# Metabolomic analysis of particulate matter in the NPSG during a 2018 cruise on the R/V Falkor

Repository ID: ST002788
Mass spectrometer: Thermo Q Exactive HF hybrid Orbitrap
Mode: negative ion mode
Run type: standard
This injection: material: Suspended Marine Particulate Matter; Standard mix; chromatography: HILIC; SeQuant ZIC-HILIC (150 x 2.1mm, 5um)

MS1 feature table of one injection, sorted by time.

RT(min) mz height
14.39 60.983 5.7e5
14.39 103.039 1.3e5
14.41 143.070 1.3e5
14.42 213.073 1.4e5
14.44 65.013 6.2e5
14.44 80.964 4.7e5
14.44 138.066 3.0e5
14.45 82.040 4.1e5
14.45 61.036 2.6e5
14.45 188.057 1.8e5
14.45 157.015 1.3e5
14.47 60.967 3.7e5
14.47 61.004 1.8e5
14.47 215.093 1.3e5
14.47 103.998 9.5e4
14.48 158.007 1.4e5
14.48 139.937 8.7e4
14.50 155.035 1.2e5
14.51 166.062 3.2e5
14.51 216.089 2.8e5
14.51 161.082 2.7e5
14.51 113.035 2.3e5
14.51 210.078 2.2e5
14.51 193.073 2.2e5
14.51 135.030 2.0e5
14.51 213.089 1.8e5
14.51 227.272 1.7e5
14.51 159.030 1.6e5
14.51 199.062 1.6e5
14.51 229.084 1.3e5
14.51 142.040 1.3e5
14.51 174.078 1.1e5
14.53 189.078 5.4e5
14.53 90.009 5.1e5
14.53 187.062 4.4e5
14.53 146.071 4.1e5
14.53 202.073 3.7e5
14.53 116.024 3.6e5
14.53 119.024 3.6e5
14.53 177.077 3.6e5
14.53 160.051 3.4e5
14.53 190.073 3.3e5
14.53 198.078 2.8e5
14.53 139.050 2.4e5
14.53 228.089 2.3e5
14.53 201.078 2.3e5
14.53 183.067 1.8e5
14.53 119.060 1.7e5
14.53 158.046 1.6e5
14.53 169.051 1.3e5
14.53 149.035 1.1e5
14.54 110.035 7.6e5
14.54 175.062 7.3e5
14.54 125.035 7.2e5
14.54 186.078 6.9e5
14.54 121.040 6.7e5
14.54 86.024 6.6e5
14.54 93.008 6.5e5
14.54 147.067 6.5e5
14.54 111.055 6.0e5
14.54 149.046 6.0e5
14.54 98.024 5.5e5
14.54 111.019 5.5e5
14.54 99.019 5.5e5
14.54 138.066 5.4e5
14.54 152.046 5.2e5
14.54 137.035 5.1e5
14.54 97.040 4.9e5
14.54 173.046 4.6e5
14.54 173.082 4.5e5
14.54 161.046 4.5e5
14.54 144.056 4.5e5
14.54 114.019 4.1e5
14.54 164.046 3.7e5
14.54 134.071 3.6e5
14.54 172.062 3.5e5
14.54 96.056 3.4e5
14.54 146.035 3.4e5
14.54 200.094 3.3e5
14.54 96.008 3.2e5
14.54 138.030 3.0e5
14.54 98.035 3.0e5
14.54 184.062 2.9e5
14.54 178.062 2.9e5
14.54 133.040 2.9e5
14.54 135.055 2.9e5
14.54 191.057 2.8e5
14.54 108.056 2.8e5
14.54 165.077 2.7e5
14.54 74.024 2.7e5
14.54 191.093 2.5e5
14.54 94.029 2.3e5
14.54 185.082 2.2e5
14.54 203.093 2.2e5
14.54 75.008 2.1e5
14.54 164.082 2.0e5
14.54 162.078 1.9e5
14.54 176.046 1.5e5
14.54 219.088 1.4e5
14.54 243.100 1.2e5
14.54 147.030 1.1e5
14.56 249.970 1.6e5
14.57 93.972 2.5e5
14.57 103.039 1.1e5
14.57 165.019 1.1e5
14.59 156.942 1.1e5
14.59 149.962 8.3e4
14.60 61.001 7.2e5
14.60 60.974 1.6e5
14.62 129.018 1.2e5
14.63 187.062 4.1e5
14.63 97.040 3.6e5
14.63 150.030 1.9e5
14.63 227.276 1.9e5
14.63 89.023 1.2e5
14.63 105.959 9.1e4
14.65 60.870 5.5e5
14.65 85.028 1.4e5
14.65 61.010 1.3e5
14.65 223.998 1.2e5
14.66 311.399 9.9e4
14.68 60.957 2.3e5
14.69 60.974 1.4e5
14.69 113.035 1.3e5
14.69 135.982 1.1e5
14.69 141.001 8.5e4
14.72 110.035 5.2e5
14.72 61.027 2.8e5
14.72 108.039 1.4e5
14.72 84.008 1.3e5
14.72 120.019 1.3e5
14.72 138.030 1.2e5
14.72 142.040 1.2e5
14.72 146.054 9.3e4
14.74 118.040 4.7e5
14.74 184.062 1.3e5
14.76 137.940 4.4e5
14.76 174.067 1.3e5
14.77 61.036 2.3e5
14.77 234.872 2.2e5
14.77 146.024 1.1e5
14.79 216.089 1.9e5
14.79 89.013 1.9e5
14.79 183.067 1.6e5
14.79 204.089 8.9e4
14.80 277.130 1.5e5
14.80 160.892 1.3e5
14.82 99.044 1.3e5
14.82 92.049 1.1e5
14.82 158.008 1.0e5
14.83 60.978 1.4e5
14.83 214.080 1.4e5
14.83 135.982 1.4e5
14.83 171.138 1.3e5
14.83 164.895 1.1e5
14.85 60.870 4.4e5
14.85 60.974 1.6e5
14.86 159.893 1.5e5
14.86 157.015 1.3e5
14.86 129.018 1.2e5
14.88 249.146 1.6e5
14.88 150.959 1.2e5
14.89 139.050 1.1e5
14.89 76.003 9.4e4
14.91 240.871 3.5e5
14.91 162.893 2.0e5
14.91 187.145 1.6e5
14.91 242.873 1.6e5
14.91 236.870 1.5e5
14.91 311.399 1.0e5
14.92 237.871 2.1e5
14.92 187.062 1.7e5
14.92 111.019 1.6e5
14.92 128.071 1.6e5
14.92 146.071 1.4e5
14.92 100.039 1.2e5
14.94 312.398 1.2e5
14.94 263.912 9.0e4
14.95 238.870 2.2e5
14.97 60.869 6.7e5
14.97 116.933 1.5e5
14.97 239.871 1.4e5
14.98 60.967 5.1e5
14.98 61.017 4.1e5
14.98 149.008 1.0e5
14.98 85.028 8.6e4
15.00 61.027 2.6e5
15.00 172.062 1.2e5
15.00 215.092 1.0e5
15.01 61.005 1.7e5
15.01 156.894 1.6e5
15.01 61.009 1.5e5
15.01 149.962 1.1e5
15.03 148.051 5.1e5
15.03 114.935 3.4e5
15.03 146.035 1.9e5
15.03 143.070 1.4e5
15.03 214.080 1.3e5
15.03 60.763 1.0e5
15.04 65.997 3.3e5
